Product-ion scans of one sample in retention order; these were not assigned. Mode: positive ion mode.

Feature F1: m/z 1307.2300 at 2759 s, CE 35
ProductMz;rel_int %
350.9030;21.4
469.2384;6.0
471.9558;7.3
894.7053;7.9
1014.2177;48.2
1149.6941;17.1
1242.8796;100.0
1266.6602;15.7
1276.9684;80.6
1279.0264;24.9

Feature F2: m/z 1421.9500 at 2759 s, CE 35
ProductMz;rel_int %
580.1433;12.9
625.1279;7.2
807.3452;5.8
1077.8473;24.8
1090.1996;23.4
1144.1099;13.6
1189.6411;15.6
1204.6274;60.4
1386.6005;100.0
1404.5602;17.1

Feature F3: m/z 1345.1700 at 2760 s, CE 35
ProductMz;rel_int %
400.3559;56.5
487.5909;47.5
797.2502;25.2
1188.8613;81.2
1210.1511;100.0

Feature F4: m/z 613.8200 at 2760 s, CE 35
ProductMz;rel_int %
208.0542;17.5
219.1761;30.0
226.0312;30.8
258.2996;11.6
399.9749;34.4
438.1989;28.7
447.0543;30.2
449.7043;33.7
464.4095;21.6
481.2608;28.9
558.5391;100.0
569.2188;37.1
579.4263;94.7
585.6697;23.2
590.0141;8.4
596.6080;50.4
597.4064;30.6

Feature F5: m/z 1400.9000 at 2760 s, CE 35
ProductMz;rel_int %
540.5903;29.3
861.1982;27.8
867.7255;10.7
923.3988;43.3
982.7424;11.3
1045.7499;31.5
1054.3657;44.0
1076.4128;29.2
1191.9668;47.0
1281.9780;28.0
1332.4456;100.0
1363.9872;56.9
1382.2612;83.0
1382.8676;60.8

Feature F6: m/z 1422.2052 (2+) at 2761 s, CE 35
ProductMz;rel_int %
1804.3674;1.9
1871.5031;5.1
1894.2029;11.4
1911.8596;9.8
1919.3264;3.0
1921.2792;13.8
1929.0731;1.7
1944.1290;2.2
1957.5813;3.1
1958.7504;20.4
1964.5389;3.0
1970.7874;5.5
1972.8407;56.1
1980.9569;33.6
1982.7357;15.4
1983.7717;3.6
1984.7410;8.2
1986.2528;3.1
1991.1697;1.7
1994.1483;100.0
1995.9949;2.9
1997.0802;71.0

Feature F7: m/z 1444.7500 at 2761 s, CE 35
ProductMz;rel_int %
870.5664;53.5
876.5723;65.8
1079.3662;34.0
1296.2900;100.0

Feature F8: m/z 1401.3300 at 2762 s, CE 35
ProductMz;rel_int %
465.2086;8.6
472.3106;10.4
861.3551;17.8
871.3006;20.6
936.3994;10.8
1071.7285;6.7
1097.5233;15.0
1123.1219;13.2
1166.5571;8.9
1172.4346;13.4
1272.3043;33.5
1315.6730;27.9
1331.8408;14.1
1343.1996;100.0
1348.4202;16.0
1373.6062;70.5
1382.6399;88.8
1384.8323;19.6

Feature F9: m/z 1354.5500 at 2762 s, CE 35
ProductMz;rel_int %
418.9353;23.4
586.3168;36.4
1093.5005;17.1
1156.5942;19.2
1307.6890;58.1
1316.9867;66.7
1324.9692;27.8
1337.0298;100.0
1338.0107;56.9

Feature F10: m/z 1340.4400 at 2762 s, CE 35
ProductMz;rel_int %
764.0350;17.5
934.9827;30.6
1217.8099;23.5
1282.7866;23.4
1310.5074;26.9
1321.8735;100.0
1322.9458;34.7

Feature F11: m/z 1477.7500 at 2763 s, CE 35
ProductMz;rel_int %
567.2265;15.6
1080.6392;39.3
1124.4214;62.6
1186.5114;93.8
1449.9567;100.0
1461.0309;17.0

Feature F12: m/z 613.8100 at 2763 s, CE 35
ProductMz;rel_int %
191.2405;19.5
229.0830;29.9
232.9861;15.0
266.1914;52.9
354.3104;14.8
369.3528;20.6
372.1476;51.6
389.3524;64.4
415.4720;13.6
428.1475;22.9
467.4861;98.4
520.4512;10.5
595.3723;30.2
596.4802;78.2
597.5330;97.2
599.8912;100.0
602.0291;17.7

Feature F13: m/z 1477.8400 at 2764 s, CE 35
ProductMz;rel_int %
518.1345;10.2
1044.2091;22.9
1344.6951;5.2
1436.7616;3.5
1456.2728;20.7
1458.0504;100.0

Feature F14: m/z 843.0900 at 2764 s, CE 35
ProductMz;rel_int %
325.2594;13.0
476.4766;7.9
495.5894;10.4
536.4853;6.2
580.5643;32.0
651.2934;13.2
662.6628;14.4
724.1425;29.6
789.6563;31.9
825.6075;40.4
831.2437;21.8
834.2081;100.0

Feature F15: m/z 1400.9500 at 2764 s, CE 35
ProductMz;rel_int %
381.2527;79.1
630.2238;51.9
668.4851;54.9
731.6044;100.0
857.1402;32.9
892.6478;51.9
1106.8015;27.5
1383.4097;24.0

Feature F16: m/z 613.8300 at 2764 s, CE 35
ProductMz;rel_int %
226.1385;9.9
284.0137;19.9
300.2811;29.1
336.3683;6.2
358.0844;5.5
375.0806;17.4
384.7490;16.7
389.3643;20.2
438.3203;18.7
481.9888;41.5
483.8801;12.0
486.2198;7.6
487.3652;16.5
495.0662;35.2
501.2156;26.9
579.6291;19.1
586.1967;25.5
594.9703;46.1
596.1649;100.0

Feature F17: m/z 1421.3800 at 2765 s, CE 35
ProductMz;rel_int %
701.5568;39.3
772.8306;23.9
805.0425;73.8
820.1485;11.0
828.3683;8.8
953.2937;12.9
1034.6522;50.8
1384.8810;36.0
1403.2692;100.0
1404.1582;30.3
1407.9691;11.9

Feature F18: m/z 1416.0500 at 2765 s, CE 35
ProductMz;rel_int %
463.4613;25.0
771.0725;85.0
822.0938;32.0
1044.7263;45.1
1053.3425;39.0
1101.0132;37.2
1119.4602;98.3
1264.1289;25.6
1363.0065;18.2
1373.7849;100.0
1398.2119;66.9

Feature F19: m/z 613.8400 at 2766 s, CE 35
ProductMz;rel_int %
226.1886;26.4
261.1739;61.1
278.1729;8.2
350.8704;9.0
361.3273;6.6
367.8528;26.4
371.4203;32.0
453.4219;25.2
471.5524;22.5
533.9889;33.2
539.2927;45.8
554.0942;26.8
581.2606;51.4
583.7225;31.4
595.6038;46.5
596.2868;20.9
597.3574;16.8
599.8300;17.0
604.8471;100.0

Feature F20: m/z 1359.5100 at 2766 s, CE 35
ProductMz;rel_int %
447.4416;91.5
973.6102;60.0
1132.0552;25.6
1273.6619;100.0
1286.9045;75.6
1330.8558;82.6
1341.3816;46.0

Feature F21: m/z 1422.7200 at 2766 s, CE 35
ProductMz;rel_int %
563.8606;60.2
686.9513;52.9
853.4586;15.4
966.1642;34.9
1012.3549;48.3
1066.5779;28.0
1090.3143;69.9
1177.8794;16.6
1191.1888;11.7
1290.1309;100.0
1295.0309;21.9
1378.5566;29.6
1387.9390;37.9
1395.1125;78.9
1405.6603;63.7

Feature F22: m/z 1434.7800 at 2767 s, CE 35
ProductMz;rel_int %
1131.9050;36.1
1407.1147;100.0

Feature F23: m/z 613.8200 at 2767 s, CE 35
ProductMz;rel_int %
317.1712;11.1
431.8131;14.9
448.2695;10.9
549.1967;38.7
549.9781;99.8
555.9737;49.0
559.4898;16.4
582.4055;100.0
596.4105;89.3
597.5370;13.8

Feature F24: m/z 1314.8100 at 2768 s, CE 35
ProductMz;rel_int %
411.7870;34.6
586.9362;100.0
875.8082;31.9
1075.3265;71.0
1283.8832;76.9
1297.5200;26.4

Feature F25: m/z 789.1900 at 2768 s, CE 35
ProductMz;rel_int %
367.0549;18.1
451.7244;15.8
545.2015;35.2
564.9746;18.3
574.1384;23.6
603.5572;100.0
642.2127;18.5
679.1394;32.2
703.7137;58.6
709.0971;16.3
712.7482;68.4
719.6353;17.9
736.2179;38.4
752.5649;22.8
757.5649;32.6
760.8320;17.8
767.7991;30.8
770.6682;65.7
771.6032;79.8
774.1243;98.3
776.0774;18.7
781.0562;68.8

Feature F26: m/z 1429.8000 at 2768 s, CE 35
ProductMz;rel_int %
828.6755;10.6
1224.5161;100.0
1239.5142;20.6
1264.1985;15.0
1271.6713;19.9
1344.7440;13.9
1412.0902;18.5
1412.7826;35.2

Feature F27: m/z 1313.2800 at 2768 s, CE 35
ProductMz;rel_int %
819.0467;35.8
902.6173;16.4
1099.3331;74.6
1163.2815;56.1
1216.5688;28.9
1238.1333;100.0

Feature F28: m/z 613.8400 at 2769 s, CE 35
ProductMz;rel_int %
211.8748;29.5
225.9711;31.6
354.1575;85.1
479.2097;47.4
482.1163;96.2
483.1455;8.7
486.4550;34.3
500.2562;37.5
501.7850;23.3
515.4334;40.2
533.7594;45.5
580.7155;20.3
583.6747;56.4
595.1896;41.6
596.5568;57.5
597.4773;17.7
603.4951;100.0

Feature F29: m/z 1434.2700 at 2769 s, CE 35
ProductMz;rel_int %
412.3693;48.7
445.9900;16.5
746.3599;26.3
771.4237;21.9
952.3136;36.8
1050.7004;33.0
1193.5919;44.8
1194.7562;54.4
1235.1204;11.6
1294.4996;100.0
1360.7863;53.5

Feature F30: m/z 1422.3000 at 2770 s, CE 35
ProductMz;rel_int %
439.7739;21.8
626.3322;30.2
695.9476;44.3
876.5042;10.5
983.9125;19.7
1001.4871;46.3
1051.6388;43.2
1077.9146;19.6
1085.6382;13.3
1098.0651;36.3
1339.0343;24.9
1386.8359;53.7
1395.0426;29.4
1404.8507;100.0

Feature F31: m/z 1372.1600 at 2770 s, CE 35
ProductMz;rel_int %
478.2859;40.5
597.2906;27.9
617.1485;13.1
948.7321;16.5
1065.6072;33.9
1076.3987;13.1
1111.4630;63.9
1222.4080;9.8
1225.9091;14.3
1227.2736;12.0
1275.3383;100.0
1311.7415;14.5
1317.2246;23.4
1327.3712;37.3
1343.8440;25.0
1355.2556;57.2

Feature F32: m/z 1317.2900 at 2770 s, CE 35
ProductMz;rel_int %
430.2030;9.7
481.3439;28.2
765.1490;40.1
825.9561;26.0
841.5209;23.6
955.5789;53.3
979.0687;100.0
994.3236;49.4
1148.0020;35.3
1199.8427;8.6
1226.7334;16.7
1227.6042;33.9
1253.2897;21.2
1298.5201;11.2
1300.2140;18.0

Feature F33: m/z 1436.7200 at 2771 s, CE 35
ProductMz;rel_int %
395.4674;18.0
488.2814;50.0
683.7599;19.6
711.7351;15.1
898.4834;13.0
907.0763;100.0
1418.7152;12.8

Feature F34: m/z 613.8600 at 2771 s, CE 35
ProductMz;rel_int %
346.3096;33.4
354.2614;9.7
384.7804;23.7
389.3748;100.0
407.6509;8.7
435.4922;11.6
444.8057;20.9
455.9914;14.7
482.3298;13.0
483.2817;9.1
485.3705;17.0
503.7576;28.3
531.3469;20.0
552.5497;19.4
559.3440;35.5
585.4219;15.5
595.9860;16.7
596.6368;14.7
597.4121;18.2
600.6701;76.3

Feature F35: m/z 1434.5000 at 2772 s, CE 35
ProductMz;rel_int %
796.3776;18.8
900.3876;66.5
952.2599;79.9
1027.4210;24.8
1064.3372;72.8
1120.4399;67.0
1177.6866;54.4
1246.9700;100.0
1307.1892;16.1
1389.0739;33.0
1399.7285;44.6
1417.6241;21.9

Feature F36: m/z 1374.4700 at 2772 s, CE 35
ProductMz;rel_int %
538.5545;65.2
862.5739;100.0
1017.4709;75.6
1345.7180;57.2
1355.8418;33.6

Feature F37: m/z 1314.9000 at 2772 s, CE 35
ProductMz;rel_int %
581.7727;41.4
961.7510;70.2
1073.6716;100.0
1160.6907;46.3
1186.4318;99.5

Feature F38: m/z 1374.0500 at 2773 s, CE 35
ProductMz;rel_int %
744.1865;100.0
862.7204;68.0
1059.3373;86.2
1345.7463;40.1

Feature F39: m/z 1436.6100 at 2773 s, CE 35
ProductMz;rel_int %
573.9883;16.0
652.1252;28.4
869.6553;17.4
898.6447;45.5
1030.8164;14.6
1291.8088;98.3
1353.7512;40.4
1364.6937;45.1
1402.0667;100.0
1407.6111;42.4
1422.1016;16.0

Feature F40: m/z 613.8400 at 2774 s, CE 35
ProductMz;rel_int %
213.2371;61.0
226.2260;21.2
244.1451;14.2
308.1824;11.0
318.9082;27.7
337.6560;29.5
346.2125;73.6
452.3289;30.9
478.3116;41.3
482.0037;35.7
483.2880;18.0
500.4129;37.8
504.7915;35.0
569.3143;19.1
579.1454;16.7
580.5588;16.3
585.1075;21.8
585.8204;13.2
595.3509;100.0
596.3928;24.1
597.3647;90.3
604.3950;66.0

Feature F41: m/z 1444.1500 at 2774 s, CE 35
ProductMz;rel_int %
503.5377;25.1
549.6411;30.2
714.6828;27.3
1166.8484;69.2
1274.5613;75.6
1331.5388;95.2
1401.1414;100.0

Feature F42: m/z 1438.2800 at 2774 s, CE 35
ProductMz;rel_int %
836.3179;18.1
922.2393;27.8
1001.4540;27.4
1079.7583;52.9
1090.4615;18.8
1208.5643;68.8
1303.8058;25.9
1377.7253;100.0
1419.9230;27.2
1420.9308;17.5

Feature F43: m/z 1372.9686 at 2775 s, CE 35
ProductMz;rel_int %
880.4634;26.0
888.7705;41.2
1340.9131;100.0

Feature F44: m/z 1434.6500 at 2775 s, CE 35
ProductMz;rel_int %
458.7661;13.7
617.6219;22.6
682.5109;42.6
716.6736;19.5
790.3992;53.5
798.7394;86.0
816.0416;35.6
953.1748;28.1
1031.3853;85.4
1144.7737;100.0
1226.4268;64.8
1313.1482;43.3
1344.3130;18.0
1416.4198;28.5

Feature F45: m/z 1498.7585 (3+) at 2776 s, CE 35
ProductMz;rel_int %
1860.4539;1.9
1867.7209;2.8
1879.3583;5.0
1892.2804;3.3
1905.1349;7.1
1925.1105;9.0
1926.2069;4.0
1933.5087;4.5
1938.7494;3.7
1945.8674;2.1
1952.3650;5.9
1953.3016;3.9
1954.3209;4.3
1966.8949;5.4
1970.5939;7.8
1971.5272;12.6
1981.8708;11.0
1986.0072;100.0
1992.2853;17.8
1996.4562;2.9
1997.1482;13.6
1999.5724;17.8

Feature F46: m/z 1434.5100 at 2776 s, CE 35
ProductMz;rel_int %
434.4009;14.2
606.1412;44.7
620.3615;42.8
720.0117;41.9
996.0833;34.5
1014.3447;64.7
1124.3726;100.0
1141.7498;49.0
1142.6453;14.2
1211.5963;62.2
1237.1868;23.7
1305.7535;14.5
1325.2361;52.3
1403.3759;28.0

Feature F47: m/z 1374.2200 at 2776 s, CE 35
ProductMz;rel_int %
413.1874;24.9
615.7172;33.7
677.4409;80.7
732.4802;45.1
743.3055;20.1
823.6169;14.6
876.5837;48.2
1097.5957;100.0
1273.2302;45.2
1314.6709;40.4
1356.7031;59.5
1357.6829;97.7

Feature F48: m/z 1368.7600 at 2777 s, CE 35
ProductMz;rel_int %
1135.9911;22.9
1279.5348;47.3
1287.5944;84.9
1297.0782;23.1
1306.5037;43.4
1346.8816;100.0

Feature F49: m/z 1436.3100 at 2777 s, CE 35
ProductMz;rel_int %
437.4959;31.4
555.1854;19.5
818.6145;35.9
856.6970;58.6
938.4896;100.0
947.8380;30.3
1257.5830;35.3
1306.9717;50.9
1353.7683;52.5
1392.6884;80.1
1417.6328;22.0
1418.8439;29.1
1422.1553;40.9

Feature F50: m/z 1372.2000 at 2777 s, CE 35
ProductMz;rel_int %
613.7953;44.8
630.5515;36.0
679.1714;31.5
838.3547;64.9
877.4529;44.7
1111.6438;33.1
1354.9116;100.0

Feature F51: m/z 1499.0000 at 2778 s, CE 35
ProductMz;rel_int %
471.0455;100.0
503.0440;19.0
883.2695;45.8
957.6627;30.3
1088.4363;7.9
1187.3829;23.6
1239.8997;13.0
1273.8213;6.7
1296.5354;7.9
1349.3013;59.6
1466.5662;9.7
1468.6442;7.8

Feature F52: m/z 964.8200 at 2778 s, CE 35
ProductMz;rel_int %
504.7116;41.0
823.6535;40.5
845.7150;100.0
906.7737;24.7
919.5800;16.8

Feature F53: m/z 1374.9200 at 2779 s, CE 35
ProductMz;rel_int %
365.3643;27.0
623.4564;22.1
726.4685;54.4
755.6194;43.8
936.1025;83.4
954.2086;43.6
1004.7137;16.0
1136.0583;24.5
1179.6002;33.3
1225.9386;22.2
1304.6106;22.4
1356.6851;11.5
1357.6298;100.0

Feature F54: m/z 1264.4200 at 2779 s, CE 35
ProductMz;rel_int %
521.5654;6.3
651.5591;28.4
697.0487;21.9
813.7055;35.2
822.6655;23.6
879.3750;34.4
887.4910;7.2
930.9960;69.6
1024.4553;24.8
1115.8555;55.5
1117.8721;100.0
1165.7689;23.0
1183.7908;54.6
1202.3390;30.7
1220.1008;9.2
1221.8644;23.8
1227.8075;21.5
1229.6221;74.7
1235.6042;17.8
1245.1921;22.6
1246.7993;30.3
1247.8226;12.0

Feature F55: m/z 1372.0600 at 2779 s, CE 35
ProductMz;rel_int %
741.6116;52.0
886.7705;37.5
890.8728;100.0
1013.9404;26.0
1056.3701;22.2
1111.5391;14.2
1129.5216;44.4
1260.5183;35.0
1271.4918;21.9
1289.4229;47.2
1335.7699;86.3
1353.7117;19.8

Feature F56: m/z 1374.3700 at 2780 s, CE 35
ProductMz;rel_int %
594.8651;83.2
730.5972;25.2
809.0027;69.8
892.7764;55.9
899.4170;9.9
970.4072;52.0
1060.8877;14.6
1274.4431;100.0
1293.5608;21.6
1356.7454;26.7
1357.9242;9.9

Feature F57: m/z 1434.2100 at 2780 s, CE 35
ProductMz;rel_int %
585.4109;16.7
909.5914;43.6
918.3391;100.0
952.5820;45.6
1390.6282;33.0
1398.8916;22.0

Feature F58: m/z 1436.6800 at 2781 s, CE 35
ProductMz;rel_int %
478.8892;79.1
953.5883;100.0
1400.3306;93.3
1407.2874;75.9

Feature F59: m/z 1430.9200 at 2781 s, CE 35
ProductMz;rel_int %
522.2292;85.8
589.5445;100.0
715.6927;58.4
804.1191;18.5
897.7021;25.9
1047.7876;43.1
1382.3820;20.9
1412.5287;63.3

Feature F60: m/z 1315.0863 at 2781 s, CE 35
ProductMz;rel_int %
649.3631;63.2
757.8071;14.7
768.2952;97.0
786.9403;14.6
798.9406;100.0
868.4303;65.4
1116.7249;13.5
1204.2982;36.2
1290.7877;21.1
1298.6897;52.1
1304.7531;86.7

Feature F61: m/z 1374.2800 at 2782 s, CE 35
ProductMz;rel_int %
402.4222;15.5
608.3902;13.5
1277.1462;11.7
1339.5325;46.4
1355.9087;100.0
1357.1835;63.7

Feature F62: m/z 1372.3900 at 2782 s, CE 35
ProductMz;rel_int %
611.3021;46.6
720.3459;100.0
984.1177;57.4
1086.7014;91.7
1115.5510;75.7
1240.9988;33.1
1241.7424;92.1
1355.0209;68.0

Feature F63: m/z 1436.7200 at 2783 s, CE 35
ProductMz;rel_int %
535.3677;100.0
613.2446;25.0
683.2710;18.9
712.5522;99.6
1131.7599;26.4
1132.5126;12.5
1176.7301;16.7
1204.9758;14.4
1348.6648;17.9
1364.7319;13.5
1402.5469;47.3
1418.8905;65.0

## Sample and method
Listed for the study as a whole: food metagenome, blank sample
Instrument: LTQ-FT (Thermo Fisher Scientific)
Run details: food: Bread; organism: food metagenome
Study: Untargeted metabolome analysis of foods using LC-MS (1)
